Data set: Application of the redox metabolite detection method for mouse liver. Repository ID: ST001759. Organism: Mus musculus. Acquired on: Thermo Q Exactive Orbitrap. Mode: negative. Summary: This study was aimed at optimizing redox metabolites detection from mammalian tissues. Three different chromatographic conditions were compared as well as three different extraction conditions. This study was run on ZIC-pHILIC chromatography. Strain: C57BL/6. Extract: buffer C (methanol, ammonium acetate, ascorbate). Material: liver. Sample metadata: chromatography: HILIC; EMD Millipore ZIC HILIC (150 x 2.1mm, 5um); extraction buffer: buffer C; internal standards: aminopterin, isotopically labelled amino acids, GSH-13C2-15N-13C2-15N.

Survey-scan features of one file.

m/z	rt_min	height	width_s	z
130.087	2.73	6.8e4	22	-
137.941	2.73	2.5e4	58	-
795.564	2.73	2.2e4	15	-
162.960	2.76	3.2e4	10	-
179.056	2.76	2.4e4	22	-
130.051	2.76	2.1e4	9	-
102.064	2.78	2.1e4	6	-
237.052	2.81	6.0e4	21	-
182.989	2.81	3.3e4	63	-
239.049	2.81	2.3e4	12	-
241.073	2.81	2.3e4	10	-
125.061	2.81	2.1e4	8	-
250.064	2.81	2.1e4	18	-
227.140	2.83	5.8e4	42	-
220.065	2.83	3.9e4	11	-
92.025	2.83	2.8e4	39	-
161.072	2.83	2.4e4	16	-
83.014	2.86	5.0e4	14	-
109.029	2.86	2.9e4	15	-
169.992	2.86	2.9e4	42	-
139.007	2.88	4.6e4	14	-
111.045	2.88	3.1e4	17	-
165.997	2.88	2.2e4	6	-
141.019	2.88	2.1e4	11	-
400.117	2.88	2.1e4	15	-
204.051	2.91	1.2e5	18	-
297.098	2.91	1.0e5	17	-
154.943	2.91	5.5e4	111	-
425.103	2.91	2.9e4	9	-
221.155	2.91	2.9e4	12	-
141.056	2.91	2.5e4	14	-
112.040	2.91	2.5e4	24	-
841.549	2.91	2.1e4	14	-
341.196	2.91	2.1e4	17	-
188.093	2.93	1.8e5	18	-
156.067	2.93	1.0e5	18	-
159.066	2.93	2.7e4	40	-
157.051	2.93	2.7e4	25	-
156.941	2.93	2.3e4	37	-
182.010	2.96	3.3e4	17	-
123.056	2.96	3.2e4	66	-
298.101	2.96	2.3e4	13	-
84.009	2.98	1.8e5	23	-
296.617	2.98	1.4e5	30	2
228.010	2.98	7.8e4	14	2
417.119	2.98	5.2e4	21	-
265.119	2.98	2.8e4	11	-
199.134	2.98	2.7e4	20	-
96.985	2.98	2.1e4	8	-
178.051	3.01	1.4e5	15	-
251.096	3.01	2.3e4	8	-
213.143	3.01	2.3e4	20	-
213.015	3.01	2.2e4	24	-
319.140	3.03	5.2e4	19	-
185.039	3.03	2.8e4	6	-
154.015	3.03	2.6e4	18	-
165.997	3.03	2.2e4	10	-
114.936	3.06	7.1e4	44	-
286.039	3.06	5.4e4	17	1
96.970	3.06	3.0e4	33	-
245.093	3.08	5.6e4	15	-
201.113	3.11	3.3e4	72	-
269.079	3.13	6.1e4	22	-
122.033	3.13	3.9e4	30	-
381.230	3.13	3.8e4	31	-
304.050	3.13	3.5e4	16	-
362.073	3.13	2.1e4	15	-
152.035	3.16	2.9e4	132	-
138.942	3.16	2.7e4	13	-
213.143	3.16	2.4e4	12	-
262.153	3.16	2.1e4	6	-
417.097	3.18	8.5e4	24	-
396.086	3.18	6.2e4	16	1
93.019	3.18	3.1e4	7	-
121.045	3.18	2.8e4	7	-
125.036	3.18	2.8e4	13	-
179.056	3.21	2.1e4	9	-
208.046	3.23	1.3e5	19	-
228.013	3.23	9.0e4	16	-
260.150	3.23	3.3e4	9	-
122.038	3.23	3.0e4	12	-
163.908	3.23	2.5e4	29	-
186.114	3.23	2.3e4	13	-
146.028	3.26	1.1e5	15	-
146.966	3.26	1.0e5	62	-
237.092	3.26	3.9e4	10	-
231.135	3.26	3.6e4	23	-
201.125	3.26	3.6e4	22	-
398.083	3.26	2.7e4	16	-
175.025	3.26	2.4e4	21	-
109.041	3.26	2.4e4	28	-
126.056	3.26	2.4e4	34	-
182.010	3.26	2.1e4	10	-
145.070	3.28	7.9e4	15	-
206.031	3.28	4.1e4	18	-
114.020	3.28	2.5e4	33	-
99.009	3.31	1.2e5	19	-
188.002	3.31	2.6e4	10	-
186.077	3.31	2.6e4	21	-
116.035	3.31	2.4e4	10	-
123.009	3.31	2.4e4	33	-
176.039	3.33	7.5e4	18	-
92.025	3.33	3.0e4	95	-
191.108	3.33	2.9e4	21	-
220.029	3.33	2.4e4	12	-
249.082	3.33	2.3e4	11	-
763.566	3.33	2.2e4	21	-
404.193	3.36	7.8e4	21	-
187.098	3.36	4.3e4	84	-
93.019	3.36	3.8e4	20	-
173.082	3.36	3.0e4	57	-
74.025	3.36	2.8e4	19	-
767.547	3.36	2.6e4	14	-
157.051	3.36	2.6e4	39	-
187.061	3.36	2.2e4	18	-
248.079	3.38	1.7e5	15	-
151.051	3.38	9.7e4	17	-
221.182	3.38	2.8e4	11	-
197.987	3.38	2.7e4	90	-
125.097	3.38	2.3e4	32	-
292.192	3.38	2.2e4	13	-
135.051	3.41	5.9e4	17	-
412.081	3.41	5.0e4	21	1
270.061	3.41	2.9e4	12	-
277.217	3.41	2.4e4	6	-
149.061	3.41	2.3e4	39	-
167.038	3.41	2.1e4	21	-
425.103	3.43	4.5e4	20	-
224.083	3.43	3.6e4	32	-
125.024	3.43	3.0e4	45	-
113.036	3.46	4.9e4	20	-
139.077	3.46	3.4e4	24	-
112.040	3.46	3.1e4	84	-
138.056	3.46	2.7e4	15	-
182.010	3.46	2.7e4	9	-
105.056	3.46	2.7e4	60	-
179.056	3.46	2.4e4	12	-
156.942	3.46	2.4e4	11	-
894.592	3.46	2.4e4	9	-
236.096	3.46	2.3e4	4	-
173.118	3.46	2.1e4	22	-
397.227	3.46	2.1e4	6	-
137.036	3.48	1.2e5	21	-
193.035	3.48	8.5e4	23	-
251.104	3.48	4.3e4	18	-
199.997	3.48	3.5e4	12	-
268.046	3.48	3.3e4	8	-
268.236	3.48	2.4e4	12	-
86.025	3.48	2.2e4	17	-
132.868	3.48	2.2e4	12	-
180.034	3.51	3.2e4	56	-
204.034	3.51	3.2e4	14	-
96.009	3.51	2.4e4	53	-
142.051	3.53	1.4e5	20	1
220.147	3.53	4.2e4	5	-
107.934	3.53	3.3e4	45	-
276.932	3.53	3.1e4	11	-
141.056	3.53	2.6e4	18	-
382.551	3.53	2.3e4	5	-
206.163	3.53	2.1e4	17	-
105.936	3.56	6.7e4	160	-
305.212	3.56	4.7e4	27	-
335.135	3.58	1.1e5	23	1
229.058	3.58	9.6e4	15	-
222.044	3.58	3.1e4	8	-
153.092	3.58	2.8e4	41	-
229.119	3.58	2.5e4	20	-
165.997	3.58	2.2e4	14	-
145.087	3.61	2.5e4	17	-
133.992	3.61	2.4e4	11	-
303.233	3.61	2.4e4	14	-
93.019	3.63	3.3e4	6	-
147.066	3.63	2.5e4	23	-
159.103	3.63	2.3e4	42	-
80.012	3.63	2.1e4	33	-
144.030	3.63	2.1e4	14	-
304.097	3.66	6.4e4	21	1
411.124	3.66	5.5e4	21	1
99.045	3.66	3.3e4	109	-
154.015	3.66	2.4e4	30	-
185.009	3.68	3.5e4	15	-
220.065	3.71	2.2e4	6	-
279.996	3.71	2.2e4	8	-
153.992	3.71	2.1e4	6	-
255.089	3.73	1.4e5	21	-
114.936	3.73	6.8e4	21	-
728.156	3.73	5.9e4	41	-
244.906	3.73	4.7e4	44	-
394.966	3.73	2.2e4	13	-
349.003	3.73	2.1e4	12	-
96.977	3.76	1.1e5	145	-
145.014	3.76	5.3e4	44	-
228.013	3.76	3.7e4	3	-
204.067	3.78	4.8e4	21	-
94.984	3.78	2.1e4	6	-
116.035	3.81	2.2e4	9	-
848.604	3.81	2.1e4	33	-
342.567	3.83	5.3e4	19	-
101.061	3.83	1.9e5	75	-
212.002	3.83	1.8e5	17	1
363.573	3.83	1.1e5	33	-
187.109	3.83	7.0e4	38	-
198.954	3.83	6.4e4	132	-
93.019	3.83	3.9e4	38	-
267.146	3.83	3.1e4	23	-
274.093	3.83	2.6e4	12	-
213.016	3.83	2.1e4	44	-
252.088	3.86	2.8e4	18	-
109.041	3.86	2.7e4	38	-
123.009	3.86	2.5e4	30	-
156.943	3.86	2.2e4	15	-
95.980	3.88	1.6e5	195	-
213.143	3.88	2.7e4	62	-
125.097	3.88	2.4e4	80	-
462.192	3.88	2.3e4	5	-
256.092	3.88	2.2e4	15	-
490.411	3.88	2.2e4	68	-
153.067	3.91	4.0e4	24	-
162.023	3.91	2.7e4	23	-
295.264	3.91	2.1e4	11	-
140.978	3.93	8.8e4	143	-
206.950	3.93	7.5e4	92	-
123.056	3.93	5.6e4	32	-
344.036	3.93	3.4e4	3	-
182.989	3.93	2.8e4	66	-
188.093	3.96	2.0e5	29	-
162.961	3.96	6.6e4	108	-
137.941	3.96	2.8e4	81	-
222.915	3.96	2.1e4	10	-
298.914	3.98	4.7e4	75	-
111.020	3.98	1.2e5	20	-
217.119	3.98	6.6e4	38	-
258.921	3.98	5.5e4	89	-
460.331	3.98	3.6e4	56	-
187.061	3.98	3.0e4	8	-
360.889	3.98	2.9e4	15	-
335.024	3.98	2.3e4	12	-
464.991	3.98	2.3e4	5	-
364.074	4.01	3.2e4	27	-
167.038	4.01	2.7e4	29	-
294.135	4.01	2.7e4	9	-
294.904	4.01	2.6e4	33	-
159.066	4.03	6.0e4	24	-
220.936	4.03	4.1e4	14	-
325.108	4.03	3.2e4	18	-
180.989	4.03	2.7e4	100	-
94.984	4.03	2.2e4	6	-
210.089	4.06	2.7e4	18	-
162.093	4.06	2.7e4	21	-
133.066	4.06	2.1e4	38	-
146.908	4.09	3.8e4	14	-
173.082	4.09	2.7e4	71	-
174.077	4.09	2.7e4	18	-
94.977	4.09	2.5e4	9	-
138.942	4.09	2.3e4	80	-
105.989	4.09	2.2e4	18	-
96.977	4.11	1.2e5	26	-
131.071	4.11	5.6e4	36	-
179.056	4.11	2.5e4	17	-
125.900	4.11	2.5e4	32	-
334.897	4.11	2.3e4	7	-
307.265	4.11	2.3e4	8	-
280.903	4.11	2.3e4	33	-
257.925	4.11	2.2e4	12	-
260.929	4.11	2.1e4	23	-
183.139	4.11	2.1e4	6	-
132.868	4.14	4.3e4	36	-
130.993	4.14	2.4e4	21	-
87.009	4.16	1.4e5	24	-
215.104	4.16	1.1e5	21	-
243.099	4.16	2.9e4	14	-
194.940	4.16	2.3e4	9	-
213.016	4.16	2.2e4	24	-
258.146	4.19	4.4e4	28	-
187.061	4.19	2.4e4	35	-
105.056	4.19	2.2e4	15	-
129.031	4.21	8.6e4	32	-
161.009	4.21	6.8e4	35	-
249.063	4.21	6.4e4	16	-
281.099	4.21	3.4e4	16	-
221.182	4.21	2.6e4	9	-
251.096	4.21	2.1e4	17	-
132.013	4.26	3.5e4	17	-
183.103	4.26	3.0e4	77	-
157.051	4.26	2.2e4	29	-
189.004	4.29	7.4e4	20	-
110.976	4.29	5.6e4	20	-
227.129	4.29	2.8e4	44	-
265.164	4.29	2.4e4	15	-
80.012	4.29	2.2e4	15	-
165.997	4.29	2.1e4	20	-
221.093	4.29	2.1e4	16	-
240.085	4.31	4.0e4	17	-
153.092	4.31	2.7e4	29	-
170.082	4.31	2.5e4	26	-
236.105	4.31	2.2e4	13	-
144.976	4.31	2.2e4	26	-
219.107	4.34	1.1e5	24	-
116.935	4.34	4.0e4	149	-
134.865	4.34	2.3e4	14	-
210.986	4.36	2.5e4	15	-
310.878	4.39	2.6e4	8	-
320.896	4.41	4.3e4	23	-
149.010	4.41	3.1e4	56	-
156.943	4.41	2.9e4	21	-
105.056	4.41	2.3e4	14	-
96.977	4.44	1.4e5	15	-
130.931	4.44	3.7e4	111	-
234.158	4.44	3.0e4	24	-
194.940	4.44	2.5e4	21	-
252.073	4.44	2.4e4	8	-
120.996	4.44	2.2e4	23	-
114.936	4.46	7.1e4	113	-
243.051	4.49	3.3e4	16	-
163.908	4.49	3.0e4	11	-
125.061	4.49	2.3e4	42	-
227.993	4.49	2.1e4	3	-
77.970	4.49	2.1e4	20	-
175.025	4.51	1.2e5	23	-
287.041	4.51	1.1e5	18	1
137.036	4.51	9.1e4	39	-
220.936	4.51	4.2e4	5	-
109.041	4.51	2.7e4	39	-
168.053	4.51	2.4e4	17	-
197.958	4.51	2.1e4	6	-
130.087	4.54	2.6e4	23	-
275.169	4.54	2.4e4	4	-
249.098	4.56	3.7e4	20	-
157.051	4.56	3.0e4	24	-
169.062	4.56	2.8e4	20	-
125.900	4.56	2.6e4	18	-
870.593	4.56	2.4e4	8	-
233.191	4.56	2.3e4	4	-
207.045	4.56	2.3e4	26	-
188.000	4.59	6.9e4	20	-
163.040	4.59	3.5e4	33	-
93.019	4.59	3.2e4	12	-
293.078	4.59	2.7e4	15	-
143.035	4.59	2.7e4	63	-
235.134	4.59	2.5e4	3	-
228.932	4.61	9.9e4	98	-
115.004	4.61	4.5e4	78	-
184.968	4.61	3.7e4	95	-
201.088	4.61	3.0e4	20	-
136.974	4.61	2.8e4	59	-
156.943	4.61	2.7e4	11	-
130.051	4.64	1.1e5	24	-
96.985	4.64	3.5e4	38	-
250.996	4.64	2.8e4	15	-
210.026	4.64	2.4e4	15	-
105.989	4.64	2.1e4	11	-
127.040	4.66	5.1e4	29	-
255.032	4.66	3.0e4	6	-
93.018	4.66	2.9e4	11	-
249.171	4.66	2.4e4	9	-
123.009	4.69	2.2e4	30	-
85.030	4.71	1.9e5	36	-
80.965	4.71	1.1e5	155	-
182.054	4.71	7.5e4	23	-
251.079	4.71	3.4e4	17	-
116.035	4.71	3.1e4	26	-
190.072	4.71	3.0e4	21	-
283.256	4.71	2.9e4	27	-
199.134	4.71	2.7e4	53	-
96.970	4.71	2.6e4	30	-
97.030	4.71	2.5e4	12	-
173.093	4.71	2.5e4	18	-
397.227	4.71	2.5e4	4	-
465.305	4.71	2.3e4	59	-
236.078	4.71	2.2e4	3	-
410.088	4.74	1.3e5	12	-
187.109	4.74	6.4e4	23	-
236.005	4.74	5.5e4	51	-
312.109	4.74	3.1e4	13	-
93.035	4.76	1.6e5	99	-
112.052	4.76	9.2e4	20	-
145.014	4.76	3.0e4	72	-
417.097	4.76	2.8e4	19	-
411.002	4.79	2.9e4	3	-
182.010	4.79	2.7e4	35	-
213.143	4.79	2.4e4	30	-
196.029	4.81	8.3e4	21	-
425.121	4.81	6.0e4	14	1
125.900	4.81	2.4e4	6	-
125.061	4.81	2.3e4	11	-
165.997	4.81	2.1e4	15	-
409.145	4.84	6.8e4	17	-
425.014	4.84	4.1e4	18	-
197.987	4.84	3.7e4	66	-
112.999	4.84	2.1e4	6	-
413.084	4.86	6.5e4	23	-
411.124	4.86	5.8e4	17	1
93.019	4.86	3.5e4	12	-
236.024	4.86	3.5e4	28	-
178.018	4.86	3.3e4	20	-
308.063	4.86	2.8e4	20	-
170.997	4.86	2.6e4	38	-
443.075	4.86	2.3e4	14	-
452.106	4.86	2.1e4	8	-
421.227	4.86	2.1e4	17	-
